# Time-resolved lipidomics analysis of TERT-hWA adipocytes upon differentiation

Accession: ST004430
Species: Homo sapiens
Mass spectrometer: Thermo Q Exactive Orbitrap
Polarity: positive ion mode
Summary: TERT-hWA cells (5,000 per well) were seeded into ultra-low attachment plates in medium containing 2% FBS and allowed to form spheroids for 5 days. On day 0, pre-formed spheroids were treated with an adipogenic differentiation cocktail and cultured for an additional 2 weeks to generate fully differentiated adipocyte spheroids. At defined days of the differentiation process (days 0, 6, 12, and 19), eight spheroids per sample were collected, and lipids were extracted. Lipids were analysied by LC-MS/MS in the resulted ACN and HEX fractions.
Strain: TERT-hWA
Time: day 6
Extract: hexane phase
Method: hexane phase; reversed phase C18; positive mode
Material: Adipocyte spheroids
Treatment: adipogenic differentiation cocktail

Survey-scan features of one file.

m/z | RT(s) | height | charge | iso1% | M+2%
436.3026 | 332 | 4.9e4 | - | - | -
528.4264 | 332 | 4.6e4 | - | - | -
393.3771 | 332 | 4.0e4 | - | - | -
596.7588 | 332 | 3.1e4 | - | - | -
382.3323 | 332 | 3.0e4 | - | - | -
280.2485 | 332 | 2.5e4 | - | - | -
450.3584 | 335 | 2.2e5 | 1 | 25 | -
871.5620 | 335 | 8.1e4 | 1 | 44 | -
507.3676 | 335 | 7.6e4 | - | - | -
552.3534 | 335 | 6.4e4 | - | - | -
502.4106 | 335 | 6.2e4 | - | - | -
261.1487 | 335 | 4.6e4 | - | - | -
261.2428 | 335 | 3.5e4 | - | - | -
302.2328 | 335 | 3.3e4 | - | - | -
319.2845 | 335 | 3.1e4 | - | - | -
331.2264 | 338 | 8.0e4 | - | - | -
252.1810 | 338 | 5.3e4 | - | - | -
504.8606 | 340 | 5.3e4 | - | - | -
292.8637 | 340 | 4.6e4 | - | - | -
294.1918 | 340 | 4.6e4 | - | - | -
360.8508 | 340 | 3.7e4 | - | - | -
311.2947 | 340 | 2.8e4 | - | - | -
356.3163 | 340 | 2.8e4 | - | - | -
430.3897 | 343 | 2.6e5 | - | - | -
301.2375 | 343 | 1.6e5 | - | - | -
851.5933 | 343 | 1.5e5 | - | - | -
546.3429 | 343 | 1.4e5 | - | - | -
441.3361 | 343 | 8.5e4 | - | - | -
344.1049 | 343 | 6.0e4 | - | - | -
495.8345 | 343 | 5.8e4 | - | - | -
308.2072 | 343 | 5.4e4 | - | - | -
672.7783 | 343 | 4.1e4 | - | - | -
286.2745 | 343 | 3.9e4 | - | - | -
295.2118 | 343 | 3.8e4 | - | - | -
318.2280 | 343 | 3.3e4 | - | - | -
253.2163 | 343 | 3.2e4 | - | - | -
630.8037 | 343 | 2.9e4 | - | - | -
458.4210 | 346 | 2.4e5 | - | - | -
550.3900 | 346 | 2.0e5 | - | - | -
420.3688 | 346 | 9.8e4 | - | - | -
